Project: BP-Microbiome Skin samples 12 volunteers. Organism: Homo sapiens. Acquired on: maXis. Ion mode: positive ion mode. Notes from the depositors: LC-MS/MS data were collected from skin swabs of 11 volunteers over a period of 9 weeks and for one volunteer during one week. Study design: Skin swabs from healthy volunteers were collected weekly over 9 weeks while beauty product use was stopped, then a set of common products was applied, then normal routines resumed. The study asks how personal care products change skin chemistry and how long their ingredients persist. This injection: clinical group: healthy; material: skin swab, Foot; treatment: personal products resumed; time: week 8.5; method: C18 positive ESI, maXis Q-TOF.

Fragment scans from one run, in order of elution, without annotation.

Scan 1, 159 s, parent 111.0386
• 99.011; 100
• 87.007; 65
• 96.007; 56
• 95.127; 52
• 100.032; 52
• 98.020; 37
• 87.115; 15

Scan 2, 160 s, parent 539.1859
• 539.183; 100
• 515.875; 24
• 509.995; 22
• 131.046; 19
• 362.169; 19
• 427.941; 18
• 135.075; 17
• 323.162; 17
• 377.163; 17
• 277.114; 16
• 331.220; 16
• 255.121; 16
• 137.060; 16
• 325.216; 15
• 485.111; 15
• 204.073; 15
• 253.147; 15
• 536.168; 15
• 207.100; 14
• 321.078; 13
• 281.133; 13
• 472.851; 13

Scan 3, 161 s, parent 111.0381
• 98.039; 100
• 97.028; 99
• 87.003; 89
• 108.033; 84
• 79.018; 76
• 88.024; 72
• 99.022; 67
• 99.006; 66
• 111.038; 16

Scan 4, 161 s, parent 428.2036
• 428.203; 100
• 104.105; 59
• 361.722; 33
• 263.134; 32
• 140.067; 31
• 243.052; 29
• 154.122; 28
• 127.040; 28
• 138.086; 26
• 156.076; 26
• 352.996; 26
• 172.136; 25
• 221.057; 25
• 326.178; 25
• 299.090; 24
• 274.107; 23
• 246.920; 22
• 355.994; 22
• 171.099; 21
• 185.080; 21
• 281.193; 21
• 184.075; 21

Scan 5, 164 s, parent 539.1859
• 539.190; 100
• 519.747; 42
• 181.049; 36
• 191.028; 33
• 429.954; 32
• 507.492; 32
• 249.058; 31
• 138.054; 31
• 289.149; 30
• 443.719; 29
• 115.073; 29
• 137.056; 29
• 235.021; 27
• 337.111; 27
• 466.182; 27
• 523.234; 27
• 182.082; 26
• 219.075; 26
• 233.126; 26
• 207.094; 26
• 189.053; 25
• 329.092; 25

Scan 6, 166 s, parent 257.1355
• 257.135; 100
• 165.025; 17
• 239.159; 14
• 239.128; 13
• 223.098; 12
• 85.106; 12
• 173.120; 11
• 234.086; 11
• 114.092; 10
• 165.089; 10
• 139.076; 9
• 183.090; 9
• 163.039; 9
• 163.074; 8
• 199.973; 7
• 238.149; 6

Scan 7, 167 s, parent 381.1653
• 381.165; 100
• 139.052; 51
• 156.872; 35
• 362.120; 32
• 360.140; 31
• 240.129; 29
• 130.063; 29
• 121.040; 28
• 271.133; 25
• 353.176; 24
• 237.116; 24
• 319.186; 23
• 161.095; 23
• 345.222; 23
• 267.161; 21
• 341.233; 21
• 181.083; 20
• 266.132; 20
• 295.143; 20
• 345.148; 20
• 363.195; 20
• 342.340; 19

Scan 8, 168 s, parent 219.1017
• 189.094; 100
• 197.138; 65
• 191.107; 63
• 159.078; 58
• 183.095; 51
• 188.081; 46
• 161.094; 45
• 201.089; 45
• 107.087; 43
• 179.061; 41
• 186.069; 41
• 170.066; 40
• 174.069; 40
• 129.069; 39
• 187.084; 37
• 157.061; 36
• 130.079; 26
• 188.144; 16
• 199.080; 10

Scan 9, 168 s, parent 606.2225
• 606.227; 100
• 445.180; 65
• 207.063; 59
• 571.229; 57
• 261.107; 55
• 189.050; 54
• 307.106; 54
• 435.122; 49
• 447.084; 48
• 426.125; 46
• 232.926; 44
• 273.114; 44
• 285.117; 44
• 288.203; 44
• 267.119; 43
• 446.202; 43
• 331.148; 43
• 458.212; 43
• 539.474; 43
• 193.020; 42
• 250.111; 42
• 315.164; 42

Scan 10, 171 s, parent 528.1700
• 526.294; 100
• 525.286; 66
• 325.188; 53
• 281.129; 52
• 286.209; 46
• 182.052; 46
• 405.161; 44
• 163.107; 43
• 348.918; 43
• 220.928; 43
• 107.048; 40
• 161.057; 40
• 388.199; 40
• 151.041; 39
• 191.034; 37
• 452.176; 37
• 483.943; 37
• 295.085; 36
• 409.273; 36
• 181.048; 35
• 239.080; 35
• 266.041; 35

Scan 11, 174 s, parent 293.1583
• 273.134; 100
• 195.139; 93
• 276.145; 89
• 194.903; 84
• 211.070; 84
• 212.027; 84
• 275.079; 83
• 173.128; 79
• 229.065; 79
• 237.089; 75
• 275.145; 69
• 277.170; 64
• 155.107; 63
• 176.068; 60
• 271.009; 60
• 97.038; 55
• 219.070; 52
• 275.175; 47
• 205.074; 17

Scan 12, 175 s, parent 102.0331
• 79.030; 100
• 97.028; 77
• 79.916; 18

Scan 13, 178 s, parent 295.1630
• 295.164; 100
• 146.093; 15
• 249.152; 12
• 275.066; 12
• 97.103; 12
• 148.077; 11
• 198.088; 11
• 252.941; 11
• 182.055; 10
• 139.051; 10
• 244.884; 10
• 235.094; 9
• 165.124; 8
• 236.083; 8
• 93.044; 8
• 211.165; 8
• 252.900; 8
• 293.284; 7
• 219.063; 7
• 283.056; 7
• 151.055; 6
• 206.080; 6

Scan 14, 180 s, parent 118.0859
• 118.086; 100
• 118.402; 8

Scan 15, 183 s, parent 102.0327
• 88.024; 100
• 99.527; 41
• 102.034; 36
• 85.539; 20

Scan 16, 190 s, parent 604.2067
• 604.202; 100
• 441.162; 53
• 197.080; 39
• 316.305; 34
• 227.128; 32
• 440.206; 30
• 137.056; 30
• 177.053; 30
• 343.098; 28
• 365.202; 27
• 209.071; 26
• 435.276; 26
• 532.176; 26
• 102.052; 25
• 179.002; 25
• 269.137; 22
• 449.079; 22
• 338.089; 21
• 182.053; 20
• 235.085; 20
• 207.057; 20
• 309.084; 20

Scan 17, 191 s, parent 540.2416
• 221.115; 100
• 331.151; 84
• 177.092; 65
• 163.074; 47
• 267.031; 38
• 526.002; 32
• 498.490; 32
• 199.056; 31
• 213.120; 29
• 178.097; 29
• 140.072; 28
• 287.128; 27
• 404.101; 27
• 189.091; 27
• 253.090; 26
• 285.107; 26
• 175.075; 26
• 149.061; 25
• 205.062; 24
• 137.060; 24
• 161.052; 24
• 227.107; 24

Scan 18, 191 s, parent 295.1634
• 295.164; 100
• 139.049; 46
• 140.052; 35
• 125.096; 26
• 277.148; 23
• 121.097; 23
• 139.114; 20
• 93.067; 20
• 223.071; 20
• 212.074; 19
• 266.083; 19
• 249.064; 19
• 161.123; 18
• 170.982; 18
• 261.997; 18
• 173.112; 17
• 178.070; 13
• 97.996; 12
• 276.251; 11
• 177.063; 9
• 277.246; 5
• 139.161; 4

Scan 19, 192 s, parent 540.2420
• 181.047; 100
• 355.231; 74
• 304.825; 72
• 480.289; 64
• 327.112; 58
• 245.083; 56
• 173.071; 55
• 183.047; 55
• 140.065; 53
• 339.180; 53
• 436.180; 52
• 194.903; 47
• 352.238; 47
• 354.196; 47
• 100.050; 46
• 367.111; 43
• 145.057; 42
• 181.074; 42
• 257.106; 42
• 537.223; 42
• 353.161; 41
• 331.144; 41

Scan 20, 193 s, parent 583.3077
• 395.202; 100
• 323.142; 19
• 565.216; 16
• 395.918; 15
• 564.724; 15
• 581.198; 14
• 302.144; 12
• 151.046; 12
• 399.105; 12
• 325.119; 11
• 396.208; 11
• 184.143; 11
• 217.085; 11
• 395.744; 11
• 264.076; 11
• 327.202; 10
• 315.078; 10
• 413.914; 10
• 326.332; 10
• 271.097; 10
• 272.175; 10
• 309.035; 10

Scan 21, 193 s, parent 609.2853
• 233.076; 100
• 205.091; 97
• 499.206; 70
• 326.957; 62
• 546.780; 62
• 332.109; 61
• 294.177; 60
• 321.174; 60
• 193.087; 57
• 545.145; 53
• 311.090; 52
• 607.260; 52
• 606.348; 51
• 281.106; 50
• 430.997; 50
• 225.035; 48
• 368.243; 48
• 424.194; 47
• 549.279; 46
• 229.121; 45
• 225.089; 44
• 301.076; 43

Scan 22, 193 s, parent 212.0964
• 137.100; 100
• 105.036; 96
• 195.121; 77
• 176.086; 75
• 193.158; 70
• 85.062; 68
• 135.112; 67
• 150.060; 65
• 212.098; 64
• 152.103; 57
• 188.064; 39
• 194.160; 23

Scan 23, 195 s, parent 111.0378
• 87.004; 100
• 96.007; 69
• 79.018; 55
• 99.010; 55
• 99.940; 44

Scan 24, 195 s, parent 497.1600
• 281.151; 100
• 107.048; 91
• 317.171; 80
• 299.165; 72
• 181.049; 68
• 133.064; 56
• 161.093; 37
• 93.101; 25
• 151.047; 24
• 355.083; 22
• 465.178; 22
• 282.159; 21
• 417.043; 21
• 163.072; 21
• 145.061; 20
• 202.109; 20
• 497.153; 20
• 91.062; 18
• 169.051; 18
• 229.127; 18
• 205.079; 18
• 300.178; 18

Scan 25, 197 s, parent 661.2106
• 181.050; 100
• 182.048; 54
• 343.098; 46
• 180.992; 38
• 281.090; 38
• 197.080; 37
• 107.048; 36
• 471.231; 36
• 599.831; 33
• 489.038; 32
• 486.066; 32
• 224.130; 31
• 325.091; 31
• 518.099; 31
• 301.103; 31
• 358.072; 31
• 477.175; 31
• 138.061; 30
• 403.143; 30
• 523.189; 28
• 578.843; 28
• 508.851; 27

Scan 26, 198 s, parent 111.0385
• 99.012; 100
• 96.009; 39
• 100.034; 36
• 87.003; 35
• 109.036; 34
• 88.019; 29

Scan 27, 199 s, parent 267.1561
• 267.152; 100
• 241.227; 47
• 129.931; 43
• 259.090; 42
• 207.057; 41
• 249.127; 41
• 124.998; 39
• 107.049; 32
• 176.078; 27
• 233.120; 25
• 114.090; 25
• 225.146; 22
• 150.087; 15

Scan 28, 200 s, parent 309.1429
• 273.160; 100
• 167.113; 95
• 307.139; 82
• 224.997; 79
• 291.133; 79
• 169.043; 76
• 213.122; 76
• 281.063; 74
• 90.975; 71
• 133.105; 70
• 152.989; 67
• 292.128; 67
• 173.120; 66
• 101.096; 64
• 165.071; 64
• 181.054; 62
• 178.036; 61
• 263.037; 59
• 220.089; 57
• 222.926; 55
• 258.076; 55
• 247.145; 53

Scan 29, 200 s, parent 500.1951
• 173.092; 100
• 198.049; 100
• 433.258; 100
• 277.144; 98
• 367.248; 93
• 326.056; 92
• 500.192; 90
• 156.044; 87
• 181.048; 85
• 254.087; 82
• 140.070; 80
• 345.122; 80
• 497.180; 80
• 183.063; 79
• 313.029; 77
• 261.068; 75
• 439.171; 70
• 475.166; 70
• 483.348; 69
• 86.093; 67
• 446.454; 66
• 158.099; 64

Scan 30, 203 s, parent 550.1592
• 337.099; 100
• 181.052; 65
• 356.205; 62
• 285.103; 58
• 424.465; 58
• 225.071; 58
• 354.107; 55
• 290.042; 54
• 550.160; 53
• 249.915; 51
• 345.112; 51
• 527.006; 50
• 290.998; 48
• 490.235; 48
• 324.110; 47
• 339.180; 47
• 115.960; 46
• 267.031; 45
• 267.090; 45
• 271.107; 45
• 199.055; 44
• 301.095; 43

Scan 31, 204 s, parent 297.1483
• 279.135; 100
• 223.075; 73
• 297.152; 67
• 133.066; 63
• 237.087; 57
• 280.142; 56
• 105.074; 47
• 295.181; 47
• 151.043; 44
• 267.087; 43
• 132.054; 42
• 152.042; 41
• 190.129; 40
• 219.073; 40
• 205.062; 39
• 233.129; 39
• 177.085; 39
• 193.076; 38
• 195.064; 38
• 251.103; 37
• 145.088; 36
• 180.097; 36

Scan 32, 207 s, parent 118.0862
• 118.087; 100
• 111.966; 11

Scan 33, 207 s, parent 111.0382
• 100.032; 100
• 88.020; 89
• 87.005; 88
• 99.012; 74
• 97.026; 55

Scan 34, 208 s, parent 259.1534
• 243.158; 100
• 185.120; 95
• 125.054; 82
• 169.123; 81
• 194.939; 79
• 121.102; 77
• 188.111; 77
• 226.149; 75
• 217.058; 71
• 242.049; 68
• 259.154; 68
• 129.056; 66
• 229.113; 66
• 227.128; 61
• 141.123; 58
• 187.131; 58
• 203.125; 57
• 225.152; 55
• 247.066; 55
• 187.152; 47
• 241.150; 47
• 101.058; 45

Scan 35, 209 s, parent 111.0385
• 79.018; 100
• 111.036; 97
• 86.016; 95
• 87.003; 94
• 106.032; 92
• 99.012; 91
• 100.034; 67
• 99.042; 26

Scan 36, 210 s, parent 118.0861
• 118.084; 100
• 87.005; 24
• 116.019; 23
• 115.949; 22

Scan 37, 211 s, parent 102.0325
• 88.021; 100
• 97.029; 78
• 88.007; 48
• 102.034; 44
• 79.016; 41
• 94.040; 34

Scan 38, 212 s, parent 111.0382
• 87.005; 100
• 102.990; 100
• 88.022; 94
• 91.030; 76
• 89.894; 72
• 79.014; 63
• 99.013; 57
• 98.892; 28
• 99.101; 13

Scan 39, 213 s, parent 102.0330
• 97.027; 100
• 88.022; 96
• 91.539; 55
• 99.527; 44
• 96.576; 32
• 89.784; 22
• 96.321; 20
• 96.397; 17
• 87.715; 14
• 90.674; 14

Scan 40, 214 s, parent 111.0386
• 88.023; 100
• 102.034; 82
• 99.012; 81
• 90.007; 69
• 108.021; 69
• 77.994; 67
• 87.002; 65
• 96.005; 52
• 99.076; 15
• 101.954; 15

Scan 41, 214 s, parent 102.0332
• 88.021; 100
• 97.032; 38
• 79.017; 22

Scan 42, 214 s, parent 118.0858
• 118.085; 100
• 118.106; 25
• 116.903; 21
• 117.922; 15

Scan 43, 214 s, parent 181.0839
• 105.034; 100
• 163.119; 50
• 97.067; 48
• 97.969; 44
• 113.962; 44
• 115.981; 44
• 130.063; 42
• 127.094; 41
• 172.065; 41
• 159.969; 39
• 171.070; 32
• 163.087; 30
• 164.135; 27
• 141.961; 23

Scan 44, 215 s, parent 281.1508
• 107.049; 100
• 243.027; 54
• 187.111; 49
• 262.100; 47
• 131.160; 45
• 229.122; 45
• 121.086; 42
• 219.096; 41
• 203.097; 38
• 223.125; 38
• 247.138; 37
• 264.154; 35
• 253.916; 33
• 109.104; 32
• 203.038; 32
• 161.093; 30
• 119.080; 27
• 267.122; 27
• 273.864; 27
• 218.123; 21
• 151.041; 14
• 209.073; 11

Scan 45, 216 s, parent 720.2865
• 181.050; 100
• 343.104; 59
• 331.155; 49
• 199.057; 41
• 675.247; 39
• 459.068; 37
• 113.071; 37
• 523.152; 37
• 281.119; 34
• 270.077; 34
• 347.094; 34
• 137.056; 32
• 399.149; 31
• 190.098; 29
• 253.112; 29
• 703.246; 29
• 171.065; 29
• 209.102; 28
• 325.156; 28
• 258.089; 28
• 299.101; 28
• 421.162; 28

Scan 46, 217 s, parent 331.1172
• 149.060; 100
• 137.074; 52
• 253.091; 40
• 125.096; 36
• 294.211; 33
• 175.114; 30
• 226.063; 30
• 123.121; 29
• 290.150; 28
• 185.059; 27
• 313.159; 27
• 191.075; 26
• 300.112; 26
• 161.060; 23
• 197.060; 23
• 215.025; 23
• 251.067; 23
• 313.282; 23
• 210.060; 22
• 211.148; 22
• 252.073; 21
• 311.213; 21

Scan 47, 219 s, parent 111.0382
• 99.012; 100
• 97.030; 87
• 100.008; 83
• 88.024; 71
• 92.048; 56
• 111.038; 13

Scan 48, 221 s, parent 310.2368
• 310.235; 100
• 196.764; 88
• 193.078; 86
• 151.041; 78
• 154.086; 74
• 140.070; 71
• 292.240; 69
• 161.105; 68
• 137.092; 66
• 295.098; 65
• 265.102; 64
• 173.115; 61
• 207.063; 60
• 293.206; 55
• 227.179; 51
• 165.127; 49
• 213.085; 49
• 251.114; 49
• 135.057; 45
• 247.082; 40
• 249.083; 35
• 290.086; 31

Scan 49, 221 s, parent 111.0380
• 111.042; 100
• 97.028; 86
• 96.009; 75
• 99.008; 75
• 100.030; 72
• 79.018; 69

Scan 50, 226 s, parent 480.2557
• 441.159; 100
• 217.102; 57
• 173.055; 49
• 387.076; 40
• 194.074; 39
• 107.046; 37
• 176.078; 37
• 291.147; 36
• 284.182; 35
• 205.086; 34
• 309.140; 34
• 326.124; 34
• 398.161; 34
• 147.077; 34
• 461.221; 34
• 281.146; 32
• 223.054; 31
• 224.097; 31
• 439.163; 31
• 219.099; 31
• 342.859; 31
• 480.260; 31

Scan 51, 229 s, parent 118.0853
• 118.086; 100
• 101.000; 22

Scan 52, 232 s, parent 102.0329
• 79.016; 100
• 97.030; 95
• 88.023; 59
• 100.032; 46
• 88.078; 11

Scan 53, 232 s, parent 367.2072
• 367.205; 100
• 135.078; 33
• 365.122; 29
• 329.168; 28
• 95.045; 27
• 97.066; 26
• 247.254; 26
• 303.171; 25
• 175.053; 25
• 182.047; 25
• 123.046; 24
• 312.052; 22
• 289.149; 21
• 293.223; 20
• 249.164; 19
• 221.122; 19
• 333.194; 19
• 307.196; 18
• 365.192; 17
• 332.031; 17
• 133.091; 14
• 365.156; 14

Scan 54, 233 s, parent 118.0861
• 118.086; 100
• 113.967; 21

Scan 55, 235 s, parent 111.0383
• 99.010; 100
• 87.004; 82
• 96.011; 62
• 77.996; 57
• 79.018; 46
• 97.026; 45
• 97.040; 36

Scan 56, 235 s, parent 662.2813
• 209.083; 100
• 181.048; 90
• 471.762; 77
• 217.097; 71
• 191.108; 68
• 303.209; 58
• 93.069; 57
• 93.036; 56
• 95.121; 56
• 420.178; 56
• 219.146; 55
• 417.201; 55
• 567.217; 55
• 417.158; 54
• 187.073; 52
• 195.059; 51
• 558.670; 50
• 297.113; 49
• 357.170; 49
• 420.228; 49
• 163.039; 48
• 149.066; 47

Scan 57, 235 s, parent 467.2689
• 139.059; 100
• 447.250; 99
• 151.107; 84
• 127.036; 83
• 419.259; 83
• 432.212; 79
• 245.142; 77
• 331.191; 77
• 448.220; 71
• 303.123; 68
• 412.214; 68
• 442.004; 68
• 125.021; 64
• 218.155; 64
• 327.134; 64
• 430.255; 64
• 452.980; 64
• 465.243; 64
• 167.105; 62
• 168.081; 62
• 177.106; 62
• 205.119; 62

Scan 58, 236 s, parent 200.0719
• 155.017; 100
• 200.074; 81
• 198.167; 36
• 153.127; 35
• 107.085; 30
• 91.051; 26
• 109.063; 24
• 181.115; 23
• 159.010; 21
• 155.104; 8
• 85.001; 3

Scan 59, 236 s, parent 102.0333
• 97.030; 100
• 88.022; 51
• 100.032; 27
• 79.014; 21

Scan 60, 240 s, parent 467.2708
• 467.273; 100
• 465.247; 24
• 396.785; 24
• 164.107; 21
• 147.048; 20
• 239.163; 20
• 163.140; 20
• 121.041; 20
• 409.262; 20
• 140.067; 19
• 460.270; 19
• 306.128; 19
• 387.718; 19
• 457.272; 19
• 414.068; 18
• 251.161; 17
• 431.249; 17
• 415.084; 16
• 216.070; 16
• 251.134; 16
• 366.224; 16
• 452.295; 16
